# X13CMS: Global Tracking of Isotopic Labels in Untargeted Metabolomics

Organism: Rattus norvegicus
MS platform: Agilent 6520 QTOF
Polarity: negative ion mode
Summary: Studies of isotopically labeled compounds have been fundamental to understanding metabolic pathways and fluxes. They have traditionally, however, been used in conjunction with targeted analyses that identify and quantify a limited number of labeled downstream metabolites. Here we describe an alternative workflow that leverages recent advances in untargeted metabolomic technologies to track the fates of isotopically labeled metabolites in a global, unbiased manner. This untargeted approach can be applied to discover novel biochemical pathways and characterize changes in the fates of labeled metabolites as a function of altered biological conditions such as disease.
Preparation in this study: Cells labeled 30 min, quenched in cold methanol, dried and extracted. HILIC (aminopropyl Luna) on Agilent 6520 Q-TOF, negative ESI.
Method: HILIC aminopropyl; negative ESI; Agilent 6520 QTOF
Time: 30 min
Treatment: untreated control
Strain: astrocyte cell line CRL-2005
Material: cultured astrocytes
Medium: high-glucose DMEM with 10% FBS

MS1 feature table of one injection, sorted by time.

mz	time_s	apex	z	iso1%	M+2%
881.450	1219	2.4e3	-	-	-
610.723	1220	8.7e3	-	-	-
788.589	1220	7.8e3	-	-	-
908.486	1220	5.9e3	-	-	-
846.549	1220	5.8e3	-	-	-
964.457	1220	4.4e3	-	-	-
1140.330	1220	4.0e3	-	-	-
849.479	1220	3.4e3	-	-	-
482.931	1220	2.7e3	-	-	-
1430.129	1220	2.2e3	-	-	-
1110.324	1220	2.1e3	-	-	-
886.516	1220	2.1e3	-	-	-
962.470	1221	4.9e3	-	-	-
1078.387	1221	4.1e3	-	-	-
1020.428	1221	3.9e3	-	-	-
993.441	1221	2.4e3	-	-	-
1428.133	1221	2.4e3	-	-	-
724.645	1221	2.1e3	-	-	-
1082.367	1221	3.3e3	-	-	-
884.521	1221	3.3e3	-	-	-
966.413	1221	2.8e3	-	-	-
965.433	1221	2.4e3	-	-	-
290.846	1222	6.3e3	-	-	-
882.515	1222	4.0e3	-	-	-
850.470	1222	4.0e3	-	-	-
400.928	1222	3.9e3	-	-	-
793.478	1222	3.3e3	-	-	-
1024.393	1222	2.8e3	-	-	-
842.552	1222	2.4e3	-	-	-
936.436	1222	2.2e3	-	-	-
873.528	1222	2.1e3	-	-	-
702.571	1223	4.3e3	-	-	-
1022.418	1223	4.3e3	-	-	-
879.448	1223	4.2e3	-	-	-
851.460	1223	3.3e3	-	-	-
1142.311	1223	3.0e3	-	-	-
704.568	1224	4.5e3	-	-	-
1136.345	1224	3.8e3	-	-	-
1024.408	1224	3.1e3	-	-	-
207.068	1224	2.9e3	-	-	-
823.452	1224	2.9e3	-	-	-
1018.430	1224	2.6e3	-	-	-
1113.280	1224	2.5e3	-	-	-
698.664	1224	2.5e3	-	-	-
174.087	1225	5.0e3	-	-	-
645.610	1225	4.5e3	-	-	-
374.846	1225	4.0e3	-	-	-
819.486	1225	3.7e3	-	-	-
848.502	1225	3.6e3	-	-	-
1432.128	1225	2.4e3	-	-	-
432.804	1225	2.3e3	-	-	-
644.610	1226	4.7e3	-	-	-
820.480	1226	4.4e3	-	-	-
821.478	1226	4.2e3	-	-	-
294.841	1226	4.2e3	-	-	-
646.603	1226	4.1e3	-	-	-
822.473	1226	3.9e3	-	-	-
852.435	1226	2.6e3	-	-	-
734.621	1226	2.4e3	-	-	-
232.889	1227	5.2e3	-	-	-
674.584	1227	5.1e3	-	-	-
703.571	1227	4.8e3	-	-	-
174.930	1227	4.5e3	-	-	-
849.465	1227	3.9e3	-	-	-
705.561	1227	3.6e3	-	-	-
877.464	1227	3.5e3	-	-	-
701.604	1227	2.9e3	-	-	-
936.424	1227	2.3e3	-	-	-
1111.303	1227	2.2e3	-	-	-
1115.276	1227	2.1e3	-	-	-
731.553	1228	3.6e3	-	-	-
643.622	1228	3.2e3	-	-	-
706.483	1228	2.6e3	-	-	-
938.398	1228	2.3e3	-	-	-
248.836	1228	2.2e3	-	-	-
911.390	1228	2.1e3	-	-	-
234.885	1229	5.0e3	-	-	-
793.467	1229	4.2e3	-	-	-
818.483	1229	2.9e3	-	-	-
787.587	1229	2.7e3	-	-	-
965.382	1229	2.4e3	-	-	-
790.460	1230	5.8e3	-	-	-
673.592	1230	4.6e3	-	-	-
675.585	1230	4.3e3	-	-	-
850.454	1230	4.3e3	-	-	-
701.572	1230	2.7e3	-	-	-
642.614	1230	2.4e3	-	-	-
285.097	1230	2.4e3	-	-	-
1114.279	1230	2.4e3	-	-	-
156.964	1230	2.3e3	-	-	-
733.543	1231	4.4e3	-	-	-
1084.333	1231	2.4e3	-	-	-
908.466	1232	4.7e3	-	-	-
1112.285	1232	2.6e3	-	-	-
1024.367	1232	2.5e3	-	-	-
937.406	1232	2.3e3	-	-	-
851.450	1233	3.1e3	-	-	-
1026.328	1233	2.1e3	-	-	-
967.373	1234	2.7e3	-	-	-
729.620	1234	2.2e3	-	-	-
732.622	1235	3.8e3	-	-	-
882.517	1235	3.3e3	-	-	-
647.599	1235	3.2e3	-	-	-
250.833	1235	2.5e3	-	-	-
342.969	1235	2.5e3	-	-	-
272.879	1235	2.2e3	-	-	-
292.844	1236	7.8e3	-	-	-
788.570	1236	5.2e3	-	-	-
676.577	1236	3.8e3	1	60	-
909.410	1236	2.9e3	-	-	-
969.329	1236	2.2e3	-	-	-
883.371	1237	2.9e3	-	-	-
350.802	1237	2.8e3	-	-	-
263.049	1237	2.5e3	-	-	-
974.287	1237	2.5e3	-	-	-
739.454	1237	2.1e3	-	-	-
789.487	1237	4.6e3	-	-	-
732.541	1237	4.2e3	-	-	-
735.534	1237	2.6e3	-	-	-
268.039	1237	2.2e3	-	-	-
823.397	1238	3.3e3	-	-	-
882.377	1238	3.0e3	-	-	-
966.364	1238	2.9e3	-	-	-
709.483	1238	2.4e3	-	-	-
823.472	1238	2.3e3	-	-	-
936.408	1238	2.2e3	-	-	-
850.441	1239	3.2e3	-	-	-
971.300	1239	2.4e3	-	-	-
96.968	1240	8.9e3	-	-	-
682.495	1240	2.3e3	-	-	-
676.505	1241	6.8e3	1	57	-
968.319	1241	3.8e3	-	-	-
880.518	1241	2.4e3	-	-	-
734.464	1242	4.9e3	-	-	-
705.533	1242	3.1e3	-	-	-
851.436	1242	3.0e3	-	-	-
878.450	1242	2.7e3	-	-	-
853.380	1242	2.7e3	-	-	-
501.637	1242	2.1e3	-	-	-
322.934	1243	2.2e3	-	-	-
652.519	1243	2.1e3	-	-	-
788.537	1244	3.3e3	-	-	-
911.366	1244	2.2e3	-	-	-
882.362	1245	3.4e3	-	-	-
962.452	1245	2.1e3	-	-	-
675.561	1246	3.0e3	-	-	-
791.470	1247	5.4e3	-	-	-
705.559	1247	2.8e3	-	-	-
970.295	1248	4.3e3	-	-	-
707.482	1248	4.0e3	-	-	-
910.366	1248	3.0e3	-	-	-
908.442	1248	3.0e3	-	-	-
156.966	1248	2.5e3	-	-	-
1026.281	1249	2.6e3	-	-	-
647.527	1250	5.5e3	-	-	-
730.620	1250	3.6e3	-	-	-
705.486	1250	3.1e3	-	-	-
821.455	1250	2.7e3	-	-	-
134.904	1250	2.4e3	-	-	-
676.506	1251	7.5e3	-	-	-
972.289	1251	4.0e3	-	-	-
912.337	1251	3.6e3	-	-	-
674.556	1251	3.4e3	-	-	-
797.421	1251	3.1e3	-	-	-
501.633	1251	2.5e3	-	-	-
558.746	1251	2.1e3	-	-	-
790.436	1252	6.7e3	-	-	-
263.047	1252	2.6e3	-	-	-
678.501	1252	8.6e3	-	-	-
680.498	1252	5.6e3	-	-	-
800.410	1253	5.4e3	-	-	-
706.486	1253	3.9e3	-	-	-
733.524	1253	2.5e3	-	-	-
971.292	1253	2.4e3	-	-	-
763.442	1253	2.2e3	-	-	-
738.457	1254	6.0e3	-	-	-
708.479	1254	3.9e3	-	-	-
825.398	1254	3.3e3	-	-	-
674.582	1254	2.8e3	-	-	-
966.342	1254	2.4e3	1	81	-
969.312	1254	2.4e3	-	-	-
911.354	1254	2.2e3	-	-	-
880.392	1254	2.2e3	-	-	-
855.377	1254	2.1e3	-	-	-
648.525	1255	6.8e3	-	-	-
617.548	1255	4.1e3	-	-	-
646.529	1255	3.7e3	-	-	-
764.440	1255	3.5e3	-	-	-
883.358	1255	3.5e3	-	-	-
682.496	1255	2.7e3	-	-	-
740.455	1255	2.6e3	-	-	-
592.561	1256	4.6e3	-	-	-
74.962	1256	2.9e3	-	-	-
736.461	1257	7.0e3	1	61	-
735.463	1257	4.1e3	-	-	-
824.402	1257	3.6e3	-	-	-
795.428	1258	5.1e3	-	-	-
881.387	1258	3.3e3	-	-	-
914.332	1258	2.8e3	-	-	-
704.533	1258	2.3e3	-	-	-
911.342	1258	2.2e3	-	-	-
649.522	1259	6.5e3	-	-	-
712.035	1259	2.8e3	-	-	-
826.398	1259	2.7e3	-	-	-
739.457	1259	2.3e3	-	-	-
884.355	1260	2.9e3	-	-	-
248.043	1260	2.5e3	-	-	-
629.653	1261	5.2e3	-	-	-
677.505	1261	4.7e3	-	-	-
337.865	1261	3.4e3	-	-	-
1028.253	1261	3.2e3	-	-	-
622.539	1262	6.8e3	-	-	-
856.372	1262	2.9e3	-	-	-
969.301	1262	2.4e3	-	-	-
675.546	1262	2.1e3	-	-	-
793.446	1263	5.2e3	-	-	-
885.357	1263	2.1e3	-	-	-
186.037	1264	7.1e3	-	-	-
556.594	1264	5.4e3	-	-	-
854.376	1264	4.5e3	-	-	-
626.096	1264	2.1e3	-	-	-
616.549	1265	5.9e3	-	-	-
588.568	1265	4.4e3	-	-	-
910.353	1265	2.9e3	-	-	-
913.338	1265	2.2e3	-	-	-
966.322	1265	2.1e3	-	-	-
675.579	1265	2.1e3	-	-	-
863.483	1266	6.8e3	-	-	-
734.467	1266	5.0e3	-	-	-
852.383	1266	4.1e3	-	-	-
279.907	1266	4.1e3	-	-	-
679.500	1266	4.0e3	-	-	-
709.480	1267	3.0e3	-	-	-
767.435	1267	2.8e3	-	-	-
713.033	1267	2.8e3	-	-	-
1026.260	1267	2.7e3	-	-	-
839.502	1267	2.6e3	-	-	-
675.508	1267	2.4e3	-	-	-
624.098	1267	2.4e3	-	-	-
650.520	1267	5.3e3	1	64	-
625.097	1267	2.5e3	-	-	-
513.737	1268	4.2e3	-	-	-
627.655	1268	4.1e3	-	-	-
867.476	1268	3.4e3	-	-	-
395.823	1269	4.2e3	-	-	-
221.949	1269	4.1e3	-	-	-
786.505	1269	2.8e3	-	-	-
397.820	1269	2.8e3	-	-	-
631.650	1270	3.9e3	-	-	-
802.410	1270	2.3e3	-	-	-
509.742	1270	2.1e3	-	-	-
163.990	1271	7.7e3	-	-	-
621.541	1271	5.1e3	-	-	-
455.778	1271	3.9e3	-	-	-
766.437	1271	3.8e3	-	-	-
571.695	1271	2.9e3	-	-	-
393.826	1271	2.9e3	-	-	-
515.734	1271	2.6e3	-	-	-
451.784	1271	2.5e3	-	-	-
589.566	1272	6.0e3	-	-	-
453.781	1272	4.6e3	-	-	-
859.487	1272	3.3e3	-	-	-
910.341	1272	2.9e3	-	-	-
335.868	1272	2.6e3	-	-	-
685.612	1272	2.6e3	-	-	-
711.037	1272	2.6e3	-	-	-
881.371	1272	2.5e3	-	-	-
219.951	1273	5.3e3	-	-	-
132.920	1273	2.5e3	-	-	-
140.011	1274	9.8e3	-	-	-
511.739	1274	4.5e3	-	-	-
569.697	1274	2.9e3	-	-	-
591.563	1275	5.9e3	-	-	-
687.611	1275	4.0e3	-	-	-
765.439	1275	3.8e3	-	-	-
1030.247	1275	3.0e3	-	-	-
841.498	1275	2.8e3	-	-	-
768.435	1275	2.3e3	-	-	-
911.331	1275	2.2e3	-	-	-
861.485	1276	5.9e3	-	-	-
263.050	1276	2.7e3	-	-	-
843.495	1276	2.5e3	-	-	-
505.625	1276	2.2e3	-	-	-
865.480	1277	5.8e3	-	-	-
689.608	1277	3.5e3	-	-	-
714.033	1277	2.3e3	-	-	-
277.910	1279	3.9e3	-	-	-
674.515	1283	3.7e3	1	67	-
593.560	1283	2.8e3	-	-	-
587.570	1284	2.6e3	-	-	-
705.491	1284	2.5e3	-	-	-
263.052	1285	2.7e3	-	-	-
788.481	1287	2.5e3	-	-	-
539.135	1287	2.2e3	-	-	-
390.707	1288	3.5e3	-	-	-
98.967	1288	3.1e3	-	-	-
498.635	1290	7.7e3	-	-	-
787.471	1290	4.4e3	-	-	-
590.565	1291	6.6e3	-	-	-
181.032	1292	3.7e3	-	-	-
782.512	1292	2.5e3	1	68	-
559.591	1293	3.4e3	-	-	-
440.677	1294	9.0e3	-	-	-
566.578	1294	5.1e3	-	-	-
332.749	1294	2.7e3	-	-	-
131.045	1295	4.0e3	-	-	-
624.538	1295	2.8e3	-	-	-
785.482	1296	2.9e3	-	-	-
274.790	1297	3.1e3	-	-	-
786.506	1297	3.1e3	-	-	-
563.582	1297	2.9e3	-	-	-
530.610	1297	2.5e3	-	-	-
532.606	1298	3.1e3	-	-	-
784.509	1299	3.1e3	-	-	-
789.468	1300	5.3e3	-	-	-
561.586	1300	5.2e3	-	-	-
503.629	1301	3.6e3	-	-	-
531.608	1301	3.1e3	-	-	-
448.665	1302	7.0e3	-	-	-
533.605	1303	2.6e3	-	-	-
330.751	1304	1.0e4	-	-	-
382.718	1304	8.2e3	-	-	-
508.620	1304	3.7e3	-	-	-
501.636	1304	3.6e3	-	-	-
501.640	1307	3.2e3	-	-	-
497.674	1307	2.9e3	-	-	-
248.045	1309	2.7e3	-	-	-
568.575	1312	2.2e3	-	-	-
156.877	1312	2.2e3	-	-	-
214.835	1313	3.0e3	-	-	-
806.402	1314	2.7e3	-	-	-
810.392	1315	6.2e3	-	-	-
814.389	1315	4.2e3	-	-	-
812.390	1316	5.7e3	-	-	-
808.396	1316	4.6e3	-	-	-
214.041	1316	3.3e3	-	-	-
805.433	1316	2.3e3	-	-	-
520.600	1317	8.7e3	-	-	-
634.520	1317	3.6e3	1	34	104
398.692	1317	3.0e3	-	-	-
694.474	1317	2.8e3	1	26	67
632.521	1317	2.2e3	-	-	-
692.477	1317	2.1e3	-	-	-
460.644	1319	1.0e4	-	-	-
576.561	1319	9.6e3	1	12	96
580.555	1319	5.4e3	-	-	-
514.608	1319	3.0e3	-	-	-
464.639	1319	2.9e3	-	-	-
574.564	1320	6.2e3	-	-	-
826.366	1320	4.8e3	-	-	-
522.597	1320	4.5e3	-	-	-
830.366	1320	3.1e3	-	-	-
582.552	1320	2.3e3	-	-	-
638.512	1320	2.3e3	-	-	-
572.567	1320	2.1e3	-	-	-
516.606	1321	7.8e3	-	-	-
404.683	1321	4.0e3	-	-	-
824.371	1321	3.6e3	-	-	-
456.650	1321	3.5e3	-	-	-
400.689	1322	6.8e3	-	-	-
462.642	1322	6.7e3	-	-	-
828.366	1322	4.2e3	-	-	-
214.036	1322	3.0e3	-	-	-
458.647	1323	8.6e3	-	-	-
590.537	1323	5.0e3	-	-	-
119.035	1323	3.2e3	-	-	-
710.452	1323	2.1e3	-	-	-
592.534	1324	8.4e3	-	-	-
340.734	1324	4.2e3	-	-	-
710.446	1324	2.3e3	1	35	78
344.728	1325	7.4e3	-	-	-
594.531	1325	7.2e3	-	-	-
402.686	1325	7.0e3	-	-	-
842.342	1325	4.2e3	-	-	-
650.495	1325	3.2e3	1	30	103
840.346	1325	3.1e3	-	-	-
598.529	1325	2.6e3	-	-	-
654.490	1325	2.4e3	-	-	-
530.583	1325	2.1e3	-	-	-
342.731	1326	8.8e3	-	-	-
478.615	1326	6.1e3	-	-	-
596.530	1326	4.6e3	-	-	-
846.337	1326	2.9e3	-	-	-
532.579	1327	5.9e3	-	-	-
844.338	1327	4.0e3	-	-	-
614.505	1327	2.2e3	-	-	-
536.573	1328	6.7e3	-	-	-
474.621	1328	6.6e3	-	-	-
346.726	1328	3.9e3	-	-	-
538.572	1328	3.7e3	-	-	-
860.311	1328	3.2e3	-	-	-
476.618	1328	8.1e3	-	-	-
858.316	1328	3.6e3	-	-	-
666.468	1328	3.4e3	-	-	-
862.311	1328	2.6e3	-	-	-
670.463	1328	2.5e3	-	-	-
189.033	1328	2.1e3	-	-	-
534.577	1329	7.9e3	-	-	-
856.319	1329	2.7e3	-	-	-
472.624	1329	2.6e3	-	-	-
